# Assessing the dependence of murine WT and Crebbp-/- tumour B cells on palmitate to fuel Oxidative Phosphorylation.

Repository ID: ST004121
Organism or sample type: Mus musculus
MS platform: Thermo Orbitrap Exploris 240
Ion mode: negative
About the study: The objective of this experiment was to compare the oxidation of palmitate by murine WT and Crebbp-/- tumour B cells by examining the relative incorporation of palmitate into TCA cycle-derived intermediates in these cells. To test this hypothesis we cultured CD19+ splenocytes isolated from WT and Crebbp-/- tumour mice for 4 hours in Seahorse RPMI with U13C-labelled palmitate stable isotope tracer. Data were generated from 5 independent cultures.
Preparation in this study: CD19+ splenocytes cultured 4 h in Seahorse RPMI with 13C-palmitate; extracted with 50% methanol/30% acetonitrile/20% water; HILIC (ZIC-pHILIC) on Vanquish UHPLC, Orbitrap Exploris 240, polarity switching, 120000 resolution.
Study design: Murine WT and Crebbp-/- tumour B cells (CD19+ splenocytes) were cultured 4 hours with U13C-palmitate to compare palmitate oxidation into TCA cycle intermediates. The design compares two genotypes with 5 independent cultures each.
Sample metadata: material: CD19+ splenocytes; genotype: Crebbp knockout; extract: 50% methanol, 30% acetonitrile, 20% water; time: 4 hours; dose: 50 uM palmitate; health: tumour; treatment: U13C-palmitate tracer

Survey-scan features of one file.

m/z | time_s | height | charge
244.119 | 408 | 5.2e4 | -
303.002 | 408 | 5.2e4 | -
270.898 | 408 | 5.1e4 | -
422.159 | 408 | 5.0e4 | -
198.077 | 408 | 4.8e4 | -
670.229 | 408 | 4.8e4 | -
633.018 | 408 | 4.8e4 | -
189.004 | 408 | 4.7e4 | -
519.097 | 408 | 4.5e4 | -
197.082 | 408 | 4.0e4 | -
197.155 | 408 | 3.9e4 | -
208.986 | 409 | 4.1e5 | -
226.012 | 409 | 3.5e5 | -
74.025 | 409 | 2.0e5 | -
215.056 | 409 | 1.4e5 | -
142.999 | 409 | 7.1e4 | -
134.865 | 409 | 6.5e4 | -
269.103 | 409 | 5.4e4 | -
137.987 | 409 | 4.6e4 | -
343.004 | 409 | 4.6e4 | -
172.062 | 409 | 4.4e4 | -
475.110 | 409 | 4.3e4 | -
239.092 | 409 | 4.2e4 | -
371.137 | 410 | 5.0e5 | 1
98.025 | 410 | 4.6e5 | -
99.009 | 410 | 2.8e5 | -
370.140 | 410 | 1.5e5 | -
140.072 | 410 | 1.4e5 | -
132.868 | 410 | 1.1e5 | -
310.130 | 410 | 7.8e4 | -
293.176 | 410 | 7.6e4 | -
311.114 | 410 | 6.5e4 | -
216.088 | 410 | 6.2e4 | -
241.144 | 410 | 4.5e4 | -
140.035 | 410 | 4.2e4 | -
169.834 | 411 | 3.0e5 | -
197.808 | 411 | 2.1e5 | -
195.811 | 411 | 1.7e5 | -
199.805 | 411 | 1.1e5 | -
112.040 | 411 | 1.0e5 | -
308.057 | 411 | 8.2e4 | -
190.036 | 411 | 7.4e4 | -
386.182 | 411 | 7.0e4 | -
300.039 | 411 | 5.4e4 | -
141.092 | 411 | 4.4e4 | -
111.045 | 411 | 3.9e4 | -
137.036 | 411 | 3.8e4 | -
167.837 | 412 | 3.4e5 | -
126.905 | 412 | 1.1e5 | -
173.829 | 412 | 6.4e4 | -
174.829 | 412 | 5.9e4 | -
450.118 | 412 | 5.5e4 | -
381.084 | 412 | 4.2e4 | -
133.077 | 412 | 4.1e4 | -
97.030 | 412 | 4.1e4 | -
157.123 | 413 | 4.9e5 | -
228.000 | 413 | 3.3e5 | -
170.833 | 413 | 2.5e5 | -
172.830 | 413 | 1.4e5 | -
239.030 | 413 | 9.9e4 | -
82.954 | 413 | 5.1e4 | -
172.832 | 413 | 4.0e4 | -
171.832 | 414 | 1.2e5 | -
435.101 | 414 | 5.6e4 | -
224.013 | 415 | 3.1e5 | 1
168.836 | 415 | 1.4e5 | -
392.159 | 415 | 1.2e5 | -
257.819 | 415 | 5.5e4 | -
264.005 | 415 | 5.3e4 | -
255.822 | 415 | 5.1e4 | -
178.072 | 416 | 5.9e4 | -
203.054 | 417 | 1.1e5 | -
383.114 | 417 | 9.4e4 | -
166.050 | 418 | 4.6e4 | -
470.009 | 418 | 9.3e4 | -
379.138 | 419 | 4.5e4 | -
355.098 | 420 | 2.1e5 | 1
106.041 | 420 | 1.3e5 | -
167.054 | 420 | 6.4e4 | -
168.059 | 420 | 4.1e4 | -
272.019 | 421 | 1.1e5 | -
632.256 | 421 | 8.1e4 | -
312.011 | 421 | 8.0e4 | -
268.071 | 421 | 7.4e4 | -
410.042 | 421 | 5.9e4 | -
288.058 | 421 | 5.7e4 | -
310.902 | 421 | 5.2e4 | -
505.151 | 421 | 4.6e4 | -
305.994 | 421 | 4.1e4 | -
154.947 | 422 | 2.5e5 | -
250.037 | 422 | 1.5e5 | -
174.955 | 422 | 9.3e4 | -
235.954 | 422 | 6.5e4 | -
166.051 | 422 | 5.5e4 | -
166.050 | 422 | 4.8e4 | -
220.936 | 422 | 4.7e4 | -
411.090 | 422 | 4.4e4 | -
395.090 | 422 | 4.3e4 | -
194.940 | 422 | 4.3e4 | -
206.047 | 423 | 4.9e5 | 1
421.168 | 423 | 1.2e5 | -
290.029 | 423 | 9.8e4 | -
366.035 | 423 | 6.1e4 | -
351.177 | 423 | 5.6e4 | -
122.968 | 423 | 5.1e4 | -
240.022 | 423 | 4.3e4 | -
392.032 | 423 | 4.2e4 | -
266.038 | 423 | 3.9e4 | -
167.058 | 424 | 3.9e5 | -
168.050 | 424 | 2.9e5 | 1
173.957 | 424 | 1.3e5 | 1
343.063 | 424 | 1.3e5 | -
377.142 | 425 | 4.6e5 | 1
118.051 | 425 | 4.0e5 | -
166.057 | 425 | 8.2e4 | -
298.914 | 425 | 7.3e4 | -
399.124 | 425 | 4.9e4 | -
527.133 | 425 | 4.5e4 | -
95.976 | 426 | 4.8e4 | -
129.019 | 427 | 7.5e5 | -
135.093 | 427 | 7.5e5 | -
115.004 | 428 | 3.1e5 | -
71.014 | 428 | 3.1e5 | -
302.073 | 428 | 6.0e4 | -
275.054 | 429 | 5.0e5 | 1
248.054 | 429 | 2.3e5 | -
196.065 | 429 | 1.7e5 | -
135.971 | 429 | 1.2e5 | -
272.883 | 429 | 6.9e4 | -
112.988 | 429 | 4.8e4 | -
369.121 | 429 | 4.4e4 | -
165.019 | 430 | 5.8e5 | 1
211.001 | 430 | 1.8e5 | -
187.061 | 430 | 1.7e5 | -
300.130 | 430 | 1.4e5 | -
422.089 | 430 | 4.5e4 | -
185.112 | 430 | 4.3e4 | -
74.025 | 431 | 3.1e5 | -
329.139 | 431 | 2.2e5 | 1
173.009 | 431 | 2.2e5 | -
307.095 | 431 | 2.1e5 | 1
239.077 | 431 | 1.3e5 | -
540.226 | 431 | 5.1e4 | -
212.054 | 431 | 4.1e4 | -
259.091 | 432 | 2.3e5 | -
358.135 | 432 | 2.1e5 | 1
158.043 | 432 | 5.9e4 | -
200.054 | 432 | 5.6e4 | -
294.013 | 432 | 5.5e4 | -
300.002 | 432 | 4.7e4 | -
310.078 | 432 | 4.2e5 | 1
292.067 | 432 | 2.2e5 | -
195.051 | 432 | 1.9e5 | -
143.035 | 432 | 1.6e5 | -
111.009 | 432 | 1.3e5 | -
72.009 | 432 | 1.0e5 | -
369.993 | 432 | 8.5e4 | -
83.014 | 432 | 7.0e4 | -
329.077 | 432 | 6.3e4 | -
348.087 | 432 | 5.1e4 | -
293.016 | 433 | 7.6e4 | -
323.022 | 433 | 4.4e4 | -
71.014 | 435 | 3.6e5 | -
390.144 | 435 | 2.6e5 | 1
242.052 | 435 | 1.5e5 | -
248.058 | 435 | 1.1e5 | -
601.232 | 435 | 1.0e5 | -
438.984 | 435 | 5.3e4 | -
623.214 | 435 | 4.8e4 | -
141.017 | 435 | 4.6e4 | -
330.123 | 435 | 4.0e4 | -
147.030 | 436 | 6.1e5 | -
349.161 | 436 | 2.6e5 | 1
209.030 | 436 | 2.5e5 | -
361.007 | 436 | 2.2e5 | -
359.119 | 436 | 1.9e5 | -
283.030 | 436 | 1.5e5 | -
73.030 | 437 | 4.9e5 | -
179.056 | 437 | 3.9e5 | 1
254.015 | 437 | 2.6e5 | -
113.024 | 437 | 2.2e5 | -
360.011 | 437 | 6.1e4 | -
260.058 | 437 | 5.6e4 | -
594.062 | 437 | 4.8e4 | -
353.072 | 437 | 4.4e4 | -
298.990 | 437 | 4.1e4 | -
328.925 | 437 | 4.0e4 | -
89.024 | 438 | 4.9e5 | -
194.906 | 438 | 2.7e5 | -
116.929 | 438 | 1.1e5 | -
417.188 | 438 | 7.6e4 | -
282.033 | 438 | 4.9e4 | -
463.093 | 438 | 4.4e4 | -
265.048 | 438 | 4.2e4 | -
80.917 | 438 | 4.2e4 | -
418.172 | 438 | 4.0e4 | -
165.041 | 439 | 4.1e5 | -
546.183 | 439 | 1.3e5 | -
94.066 | 439 | 9.0e4 | -
537.140 | 439 | 5.1e4 | -
124.002 | 439 | 4.3e4 | -
218.010 | 439 | 3.9e4 | -
375.950 | 440 | 3.0e5 | 1
313.051 | 440 | 2.9e5 | -
364.092 | 440 | 1.7e5 | -
382.048 | 440 | 1.0e5 | -
298.972 | 440 | 1.0e5 | -
206.010 | 440 | 9.6e4 | -
285.536 | 440 | 7.5e4 | -
697.095 | 440 | 6.0e4 | -
693.181 | 440 | 5.6e4 | -
179.035 | 440 | 5.2e4 | -
383.047 | 440 | 4.9e4 | -
126.003 | 441 | 7.6e5 | -
482.092 | 441 | 2.7e5 | 1
418.001 | 441 | 1.3e5 | -
299.969 | 441 | 9.9e4 | -
286.978 | 441 | 9.8e4 | -
403.555 | 441 | 9.6e4 | 1
191.035 | 441 | 8.4e4 | -
671.198 | 441 | 7.7e4 | -
419.957 | 441 | 6.8e4 | -
479.923 | 441 | 6.7e4 | -
310.997 | 441 | 6.2e4 | -
629.089 | 441 | 6.1e4 | -
607.107 | 442 | 1.9e5 | -
460.110 | 442 | 1.9e5 | -
164.000 | 442 | 1.3e5 | -
486.022 | 442 | 1.3e5 | -
732.122 | 442 | 1.2e5 | -
401.946 | 442 | 1.2e5 | -
543.015 | 442 | 1.1e5 | -
165.058 | 442 | 1.0e5 | -
808.119 | 442 | 1.0e5 | 1
411.984 | 442 | 7.3e4 | -
796.212 | 442 | 5.9e4 | -
304.980 | 442 | 4.7e4 | -
585.125 | 443 | 4.7e5 | 1
523.029 | 443 | 7.9e4 | -
857.137 | 443 | 7.3e4 | -
836.156 | 443 | 6.5e4 | -
668.031 | 443 | 6.1e4 | -
289.002 | 443 | 4.5e4 | -
400.950 | 443 | 3.9e4 | -
408.044 | 444 | 1.2e5 | -
793.045 | 444 | 6.1e4 | -
134.047 | 444 | 4.1e4 | -
521.033 | 444 | 4.8e5 | -
646.049 | 444 | 3.1e5 | -
710.139 | 444 | 2.6e5 | -
896.078 | 444 | 1.1e5 | 1
396.018 | 444 | 8.6e4 | -
712.134 | 444 | 6.4e4 | -
79.957 | 445 | 3.2e5 | -
835.154 | 445 | 2.2e5 | -
811.588 | 445 | 1.5e5 | 1
374.037 | 445 | 1.3e5 | -
885.087 | 445 | 9.9e4 | 1
854.625 | 445 | 9.8e4 | 1
396.006 | 445 | 9.5e4 | -
874.596 | 445 | 6.9e4 | 1
250.021 | 445 | 6.3e4 | -
366.109 | 445 | 6.1e4 | -
83.232 | 445 | 4.2e4 | -
88.040 | 446 | 5.5e5 | -
771.064 | 446 | 2.5e5 | 1
125.007 | 446 | 2.2e5 | -
792.118 | 446 | 7.8e4 | 1
812.089 | 446 | 5.4e4 | 1
822.579 | 446 | 5.3e4 | 1
341.979 | 446 | 5.0e4 | -
536.998 | 446 | 4.3e4 | -
316.034 | 447 | 7.2e5 | 1
298.024 | 447 | 1.4e5 | -
648.044 | 447 | 6.2e4 | -
647.051 | 447 | 4.9e4 | -
254.034 | 447 | 4.4e4 | -
96.985 | 447 | 4.2e4 | -
125.004 | 448 | 1.1e5 | -
837.150 | 448 | 5.7e4 | -
300.039 | 449 | 5.1e5 | 1
186.104 | 449 | 4.6e5 | -
367.105 | 449 | 2.3e5 | 1
329.124 | 449 | 8.8e4 | -
711.142 | 449 | 6.3e4 | -
243.018 | 449 | 6.3e4 | -
522.037 | 449 | 5.1e4 | -
306.086 | 449 | 5.0e4 | -
291.953 | 449 | 4.7e4 | -
132.868 | 450 | 3.2e5 | -
239.140 | 450 | 2.8e5 | -
134.865 | 450 | 1.8e5 | -
318.096 | 450 | 1.6e5 | -
134.866 | 450 | 1.2e5 | -
171.006 | 450 | 1.1e5 | -
363.074 | 450 | 9.1e4 | -
381.110 | 450 | 7.5e4 | -
755.136 | 450 | 6.8e4 | -
642.092 | 450 | 5.2e4 | -
254.103 | 450 | 4.2e4 | -
189.004 | 450 | 4.0e4 | -
630.121 | 451 | 1.1e5 | -
165.058 | 451 | 9.8e4 | -
367.052 | 451 | 6.7e4 | -
174.017 | 452 | 5.4e5 | 1
418.001 | 452 | 1.5e5 | -
310.114 | 452 | 1.5e5 | -
505.106 | 452 | 1.3e5 | -
382.048 | 452 | 8.9e4 | -
431.091 | 452 | 5.7e4 | -
236.005 | 452 | 5.5e4 | -
652.103 | 452 | 5.2e4 | -
169.051 | 452 | 4.7e4 | -
147.030 | 453 | 5.6e5 | -
482.092 | 453 | 2.2e5 | 1
206.010 | 453 | 7.2e4 | -
671.198 | 453 | 6.7e4 | -
527.088 | 453 | 6.4e4 | -
716.194 | 453 | 5.3e4 | -
629.089 | 453 | 4.7e4 | -
284.053 | 453 | 4.2e4 | -
130.062 | 454 | 2.5e5 | -
277.059 | 454 | 1.9e5 | -
471.070 | 454 | 8.7e4 | -
591.179 | 454 | 7.8e4 | -
359.119 | 454 | 6.3e4 | -
164.035 | 454 | 4.6e4 | -
424.055 | 454 | 4.4e4 | -
349.161 | 455 | 9.0e4 | -
488.147 | 455 | 5.9e4 | -
506.218 | 455 | 5.7e4 | -
218.010 | 455 | 5.3e4 | -
693.180 | 455 | 4.9e4 | -
341.150 | 456 | 1.6e5 | -
390.144 | 456 | 7.4e4 | -
319.106 | 456 | 4.8e4 | -
406.902 | 456 | 4.4e4 | -
334.126 | 456 | 3.9e4 | -
313.051 | 457 | 2.4e5 | 1
375.950 | 457 | 2.0e5 | 1
546.183 | 457 | 1.0e5 | -
168.043 | 457 | 6.7e4 | -
301.059 | 457 | 4.0e4 | -
74.025 | 458 | 1.5e5 | -
246.057 | 458 | 4.5e4 | -
353.043 | 458 | 4.4e4 | -
194.906 | 459 | 2.2e5 | -
116.929 | 459 | 1.5e5 | -
208.935 | 459 | 1.2e5 | -
286.912 | 459 | 4.6e4 | -
195.906 | 459 | 4.2e4 | -
268.071 | 459 | 3.9e4 | -
493.052 | 459 | 3.9e4 | -
377.142 | 460 | 1.6e5 | -
250.037 | 460 | 9.0e4 | -
198.954 | 460 | 8.5e4 | -
368.037 | 460 | 7.5e4 | -
235.954 | 460 | 6.1e4 | -
258.921 | 460 | 5.3e4 | -
444.199 | 460 | 4.5e4 | -
272.019 | 460 | 4.5e4 | -
288.076 | 460 | 4.4e4 | -
255.009 | 460 | 4.2e4 | -
411.090 | 460 | 4.1e4 | -
78.959 | 460 | 4.0e4 | -
292.016 | 460 | 4.0e4 | -
206.047 | 461 | 2.4e5 | -
232.925 | 461 | 1.4e5 | -
108.013 | 461 | 1.3e5 | -
276.932 | 461 | 7.8e4 | -
166.058 | 461 | 6.8e4 | -
355.098 | 461 | 6.5e4 | -
343.063 | 461 | 5.5e4 | -
106.041 | 461 | 4.6e4 | -
297.056 | 461 | 4.4e4 | -
328.027 | 461 | 4.3e4 | -
130.087 | 461 | 4.2e4 | -
122.968 | 461 | 4.0e4 | -
154.947 | 462 | 1.6e5 | -
281.978 | 462 | 1.5e5 | -
381.203 | 462 | 1.1e5 | -
173.958 | 462 | 8.4e4 | -
174.955 | 462 | 5.9e4 | -
325.125 | 463 | 3.0e5 | 1
319.100 | 463 | 8.3e4 | -
243.027 | 463 | 7.4e4 | -
241.012 | 463 | 4.9e4 | -
334.106 | 464 | 2.9e5 | 1
207.036 | 464 | 1.2e5 | -
276.064 | 464 | 1.2e5 | -
165.058 | 464 | 8.9e4 | -
356.087 | 464 | 7.0e4 | -
357.077 | 464 | 3.9e4 | -
292.059 | 465 | 3.6e5 | 1
503.146 | 465 | 1.4e5 | -
201.019 | 465 | 9.9e4 | -
229.044 | 465 | 5.9e4 | -
322.113 | 465 | 5.5e4 | -
487.151 | 465 | 5.3e4 | -
270.077 | 465 | 4.9e4 | -
